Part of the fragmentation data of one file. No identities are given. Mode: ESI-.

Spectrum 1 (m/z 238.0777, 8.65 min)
**s above 30% of base peak** 96.9611,238.0778
**w below 10%** 94.9675,119.9405,143.0345,159.8228,166.0475,183.2067,220.0269

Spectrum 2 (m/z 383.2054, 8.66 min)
**s above 30% of base peak** 277.1811
**m 10-30%** 278.1848
**w below 10%** 300.1655,301.1703,322.9937

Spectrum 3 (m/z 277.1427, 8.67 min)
**s above 30% of base peak** 205.1595,233.1909

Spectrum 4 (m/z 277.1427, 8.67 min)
**s above 30% of base peak** 205.1595,233.1909

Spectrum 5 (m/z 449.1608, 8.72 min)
**s above 30% of base peak** 367.1582
**w below 10%** 96.9608,368.1616

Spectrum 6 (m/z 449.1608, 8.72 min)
**s above 30% of base peak** 367.1582
**w below 10%** 96.9608,368.1616

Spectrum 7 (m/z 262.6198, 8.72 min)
**s above 30% of base peak** 96.9609,131.0134,242.9859
**m 10-30%** 90.8893,118.1183,130.0174,142.8137,144.1363,175.1261,215.2570,240.9446

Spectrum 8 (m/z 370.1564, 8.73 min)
**s above 30% of base peak** 96.9608,98.9567
**m 10-30%** 98.9651

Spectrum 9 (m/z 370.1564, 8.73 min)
**s above 30% of base peak** 96.9608,98.9567
**m 10-30%** 98.9651

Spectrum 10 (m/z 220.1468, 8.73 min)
**s above 30% of base peak** 220.1470
**w below 10%** 79.9027,96.9027,130.0171,138.9878,176.8248,196.8072,205.1232,208.9735

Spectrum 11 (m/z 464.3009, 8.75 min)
**s above 30% of base peak** 464.3013
**w below 10%** 217.0023

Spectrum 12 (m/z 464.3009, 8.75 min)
**s above 30% of base peak** 464.3013
**w below 10%** 217.0023

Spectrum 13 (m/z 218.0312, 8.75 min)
**s above 30% of base peak** 218.0313
**w below 10%** 87.0074,174.9925,175.9959

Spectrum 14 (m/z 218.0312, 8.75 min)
**s above 30% of base peak** 218.0313
**w below 10%** 87.0074,174.9925,175.9959

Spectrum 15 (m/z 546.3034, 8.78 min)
**s above 30% of base peak** 464.3010,486.2825
**w below 10%** 468.2719,546.3040

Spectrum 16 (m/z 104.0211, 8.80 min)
**s above 30% of base peak** 77.4898,96.8114

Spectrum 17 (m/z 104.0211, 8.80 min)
**s above 30% of base peak** 77.4898,96.8114

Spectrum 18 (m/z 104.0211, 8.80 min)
**s above 30% of base peak** 77.4898,96.8114

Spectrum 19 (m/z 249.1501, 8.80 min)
**s above 30% of base peak** 249.1500
**w below 10%** 205.1602

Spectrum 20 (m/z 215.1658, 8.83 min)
**s above 30% of base peak** 215.1656
**w below 10%** 83.8743,96.0054,106.0747,110.9266,142.1562,178.0997,182.1071,197.1180

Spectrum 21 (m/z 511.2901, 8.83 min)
**s above 30% of base peak** 511.2903
**w below 10%** 75.0090,213.1861

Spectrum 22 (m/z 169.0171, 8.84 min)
**s above 30% of base peak** 87.0093,93.0188,113.9148

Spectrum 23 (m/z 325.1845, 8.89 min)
**s above 30% of base peak** 325.1846
**m 10-30%** 304.9840
**w below 10%** 104.9268,152.9772,154.9635,183.0119,243.9037,265.1299

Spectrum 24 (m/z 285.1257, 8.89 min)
**s above 30% of base peak** 78.9593
**m 10-30%** 285.1259

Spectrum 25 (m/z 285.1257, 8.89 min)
**s above 30% of base peak** 78.9593
**m 10-30%** 285.1259

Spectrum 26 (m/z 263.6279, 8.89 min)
**s above 30% of base peak** 96.9609,242.9861
**m 10-30%** 80.0928,88.0513,125.9672,131.0134,136.8201,208.0382

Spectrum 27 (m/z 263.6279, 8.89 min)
**s above 30% of base peak** 96.9609,242.9861
**m 10-30%** 80.0928,88.0513,125.9672,131.0134,136.8201,208.0382

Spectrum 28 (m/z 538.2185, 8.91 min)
**s above 30% of base peak** 134.0612,239.1194
**m 10-30%** 123.0714,123.9362,141.1748,148.0768,159.8402,174.9923,237.1025,252.9875,280.0047,340.3482

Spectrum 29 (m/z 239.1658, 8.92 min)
**s above 30% of base peak** 96.9612,239.1657
**w below 10%** 177.1654,179.1446

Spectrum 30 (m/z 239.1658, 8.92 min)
**s above 30% of base peak** 96.9612,239.1657
**w below 10%** 177.1654,179.1446

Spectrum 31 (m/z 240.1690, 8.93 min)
**s above 30% of base peak** 96.9612
**m 10-30%** 98.9570,240.1690
**w below 10%** 98.9656

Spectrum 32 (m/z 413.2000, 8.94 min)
**s above 30% of base peak** 413.1998
**w below 10%** 96.9608

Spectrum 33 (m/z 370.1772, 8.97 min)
**s above 30% of base peak** 370.1773
**w below 10%** 96.9608

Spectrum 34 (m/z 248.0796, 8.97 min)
**s above 30% of base peak** 248.0796
**w below 10%** 78.0435,156.1281,176.9932,184.0014,218.0312

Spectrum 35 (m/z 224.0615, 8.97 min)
**s above 30% of base peak** 224.0616
**m 10-30%** 96.9608

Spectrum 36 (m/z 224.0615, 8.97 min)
**s above 30% of base peak** 224.0616
**m 10-30%** 96.9608

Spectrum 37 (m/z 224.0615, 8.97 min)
**s above 30% of base peak** 224.0616
**m 10-30%** 96.9608

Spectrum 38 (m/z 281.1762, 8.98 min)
**s above 30% of base peak** 96.9611
**m 10-30%** 79.9579
**w below 10%** 80.9658,98.9571,106.9814,124.0077,263.1654,281.1760

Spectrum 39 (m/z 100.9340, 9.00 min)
**s above 30% of base peak** 99.9266,100.9341
**w below 10%** 101.0248

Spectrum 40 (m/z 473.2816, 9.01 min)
**s above 30% of base peak** 473.2822
**w below 10%** 126.9824,130.0285,136.8954,193.0434,207.0684,232.9331,288.1175,316.9835,326.9870,328.9836,348.9882,367.1584,377.7661,392.9795,434.2296

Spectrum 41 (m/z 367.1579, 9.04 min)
**s above 30% of base peak** 367.1582
**m 10-30%** 96.9609

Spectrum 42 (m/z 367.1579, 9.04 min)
**s above 30% of base peak** 367.1582
**m 10-30%** 96.9609

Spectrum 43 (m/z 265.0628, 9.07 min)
**s above 30% of base peak** 224.0615
**w below 10%** 96.9608

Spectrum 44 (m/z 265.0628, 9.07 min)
**s above 30% of base peak** 224.0615
**w below 10%** 96.9608

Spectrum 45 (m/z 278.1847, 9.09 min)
**s above 30% of base peak** 278.1848
**w below 10%** 205.1600,206.1633,234.1941

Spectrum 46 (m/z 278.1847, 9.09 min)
**s above 30% of base peak** 278.1848
**w below 10%** 205.1600,206.1633,234.1941

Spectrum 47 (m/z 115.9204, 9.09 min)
**s above 30% of base peak** 99.9265
**w below 10%** 84.2087,92.1747,101.7471,106.2933,115.9207

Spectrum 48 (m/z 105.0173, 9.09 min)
**s above 30% of base peak** 78.8658,86.8044,87.1875,91.9804,102.3894

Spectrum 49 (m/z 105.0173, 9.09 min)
**s above 30% of base peak** 78.8658,86.8044,87.1875,91.9804,102.3894

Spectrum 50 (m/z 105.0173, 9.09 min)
**s above 30% of base peak** 78.8658,86.8044,87.1875,91.9804,102.3894

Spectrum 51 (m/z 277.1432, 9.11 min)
**s above 30% of base peak** 205.1602,233.1912
